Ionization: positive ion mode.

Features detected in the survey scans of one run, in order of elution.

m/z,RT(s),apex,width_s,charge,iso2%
594.579,896,5.1e1,5,-,-
582.581,896,4.2e1,6,-,-
618.595,896,3.8e1,6,-,-
610.618,896,3.2e1,3,-,-
690.670,896,2.0e1,4,-,-
490.435,896,2.0e1,4,-,-
635.602,896,1.8e1,4,-,-
157.083,896,1.5e1,3,-,-
536.510,897,5.2e1,20,-,-
537.528,897,2.8e1,4,-,-
521.480,897,2.5e1,7,-,-
167.988,897,1.9e1,4,-,-
185.986,897,1.9e1,9,-,-
704.691,897,1.5e1,5,1,-
550.526,897,6.0e1,11,-,-
608.615,897,4.8e1,3,-,-
664.669,897,2.8e1,6,-,-
137.962,897,1.7e1,3,-,-
113.963,897,1.5e1,6,-,-
101.964,897,1.2e1,7,-,-
590.564,898,4.1e1,13,-,-
554.549,898,4.0e1,4,-,-
586.540,898,2.8e1,6,-,-
313.902,898,2.4e1,5,-,-
541.181,898,2.3e1,4,-,-
183.961,898,2.3e1,4,-,-
507.474,898,2.1e1,5,-,-
493.462,898,1.9e1,6,-,-
579.561,898,2.3e1,5,-,-
720.708,898,1.6e1,5,-,-
147.946,898,1.2e1,5,-,-
494.461,899,5.4e1,9,-,-
313.271,899,4.7e1,9,-,-
546.494,899,4.5e1,10,-,-
138.975,899,4.2e1,13,-,-
660.619,899,3.7e1,5,-,-
498.499,899,3.5e1,3,-,-
142.992,899,3.3e1,11,-,-
540.546,899,5.0e1,4,-,-
562.533,899,4.5e1,4,-,-
574.524,899,4.3e1,3,-,-
650.644,899,3.0e1,6,-,-
541.198,899,2.8e1,10,-,-
511.512,899,2.4e1,6,-,-
286.909,899,2.0e1,4,-,-
311.255,899,1.9e1,2,-,-
685.638,899,1.3e1,3,-,-
543.185,899,1.2e1,5,-,-
496.484,900,6.1e1,6,-,-
520.490,900,5.2e1,6,-,-
652.660,900,2.4e1,3,-,-
513.523,900,1.6e1,7,-,-
100.957,900,1.6e1,4,-,-
243.885,900,7.0e1,25,-,-
510.498,900,6.5e1,11,-,-
536.516,900,6.3e1,10,-,-
507.260,900,6.1e1,10,-,-
523.505,900,2.9e1,4,-,-
547.501,900,2.7e1,3,-,-
454.430,900,2.7e1,9,-,-
651.668,900,1.6e1,9,-,-
270.094,900,1.3e1,7,-,-
550.531,901,6.3e1,5,-,-
538.535,901,5.7e1,3,-,-
564.541,901,5.5e1,5,-,-
498.489,901,4.1e1,5,-,-
568.568,901,3.7e1,5,-,-
542.559,901,2.1e1,7,-,-
447.248,901,5.4e1,9,-,-
506.464,901,5.3e1,33,-,-
608.607,901,5.0e1,5,-,-
592.571,901,5.0e1,5,1,-
620.608,901,4.8e1,18,-,-
646.616,901,3.5e1,7,-,-
506.252,901,3.0e1,6,-,-
624.637,901,3.0e1,4,-,-
284.906,901,2.6e1,8,-,-
628.571,901,2.2e1,3,-,-
158.955,901,1.5e1,5,-,-
481.459,901,1.4e1,8,-,-
675.646,901,1.3e1,8,-,-
508.482,902,6.2e1,20,-,-
186.978,902,5.9e1,8,-,-
622.618,902,4.7e1,8,-,-
554.560,902,4.6e1,7,-,-
484.480,902,3.3e1,4,-,-
649.635,902,2.2e1,14,-,-
615.568,902,1.9e1,7,-,-
631.574,902,1.6e1,4,-,-
611.610,902,1.5e1,4,-,-
618.589,902,4.8e1,5,-,-
596.592,902,4.2e1,5,-,-
518.470,902,3.5e1,5,-,-
544.483,902,2.8e1,4,-,-
500.513,902,2.1e1,7,-,-
147.949,902,1.9e1,3,-,-
665.649,902,1.9e1,4,-,-
115.965,903,5.3e1,9,-,-
466.431,903,2.7e1,5,-,-
508.277,903,2.3e1,7,-,-
621.603,903,2.3e1,3,-,-
117.963,903,2.2e1,6,-,-
490.427,903,2.2e1,8,-,-
556.473,903,2.1e1,4,-,-
528.545,903,2.0e1,3,-,-
659.624,903,1.6e1,6,-,-
186.981,904,6.5e1,2,-,-
465.265,904,5.0e1,6,-,-
576.542,904,4.5e1,16,-,-
553.546,904,2.8e1,2,-,-
558.499,904,2.8e1,4,-,-
490.437,904,2.4e1,21,-,-
575.514,904,2.4e1,8,-,-
125.973,904,1.4e1,4,-,-
223.987,904,7.3e1,21,-,-
145.956,904,5.7e1,13,-,-
509.483,904,3.4e1,17,-,-
539.187,904,3.2e1,12,-,-
516.455,904,1.8e1,4,-,-
158.962,904,1.7e1,4,-,-
481.453,904,1.6e1,5,-,-
154.969,904,1.5e1,9,-,-
560.508,905,5.4e1,5,-,-
624.625,905,3.7e1,8,-,-
660.631,905,3.4e1,4,-,-
572.507,905,2.9e1,10,-,-
456.445,905,2.2e1,9,-,-
575.544,905,2.0e1,4,-,-
137.965,905,1.9e1,3,-,-
282.282,905,1.3e1,5,-,-
538.526,905,6.7e1,4,-,-
592.579,905,5.5e1,5,-,-
590.562,905,5.4e1,6,-,-
662.647,905,3.1e1,4,-,-
508.265,905,2.2e1,8,-,-
587.530,905,1.9e1,10,-,-
684.636,905,1.6e1,3,-,-
549.511,906,3.4e1,11,-,-
504.445,906,3.0e1,6,-,-
533.481,906,2.3e1,6,-,-
507.476,906,2.1e1,5,-,-
657.611,906,1.1e1,4,-,-
606.592,906,6.0e1,9,-,-
494.469,906,5.8e1,7,-,-
636.623,906,4.3e1,4,-,-
586.514,906,3.2e1,8,-,-
513.520,906,2.6e1,6,-,-
728.692,906,1.4e1,3,-,-
648.634,907,4.5e1,7,-,-
498.497,907,4.1e1,8,1,-
674.645,907,3.7e1,5,-,-
568.587,907,3.6e1,6,-,-
644.599,907,3.2e1,5,-,-
547.492,907,3.0e1,7,-,-
693.683,907,1.5e1,7,-,-
226.947,907,1.3e1,3,-,-
550.528,907,7.3e1,4,-,-
101.507,907,4.5e1,37,-,-
586.526,907,3.4e1,8,-,-
609.610,907,3.2e1,6,-,-
544.475,907,2.7e1,3,-,-
113.963,907,2.7e1,12,-,-
244.885,907,1.6e1,7,-,-
562.533,908,6.8e1,6,-,-
523.501,908,3.3e1,10,-,-
124.965,908,1.5e1,9,-,-
100.011,908,6.5e1,40,-,-
582.585,908,5.1e1,6,-,-
600.550,908,4.1e1,15,-,-
468.447,908,3.8e1,6,-,-
658.609,908,3.1e1,5,1,-
457.334,908,2.0e1,4,-,-
478.441,908,1.8e1,4,-,-
500.525,908,1.8e1,5,-,-
578.176,908,1.1e1,3,-,-
102.506,908,1.1e1,9,-,-
243.886,909,6.7e1,4,-,-
142.990,909,4.4e1,27,-,-
650.641,909,4.2e1,5,-,-
563.524,909,3.7e1,8,-,-
535.494,909,3.5e1,12,-,-
554.424,909,2.7e1,7,-,-
157.083,909,2.4e1,8,-,-
645.602,909,2.3e1,4,-,-
456.457,909,2.3e1,7,-,-
541.185,909,2.2e1,6,-,-
698.651,909,1.7e1,11,-,-
496.479,909,6.9e1,7,-,-
494.458,909,5.4e1,4,-,-
465.260,909,4.9e1,10,-,-
492.451,909,3.9e1,12,-,-
495.468,909,2.2e1,6,-,-
154.971,909,1.5e1,4,-,-
341.261,909,1.3e1,6,-,-
125.974,909,1.1e1,4,-,-
223.984,910,6.5e1,6,-,-
579.562,910,3.4e1,4,-,-
110.018,910,2.9e1,22,-,-
663.653,910,2.1e1,3,-,-
137.968,910,1.8e1,4,-,-
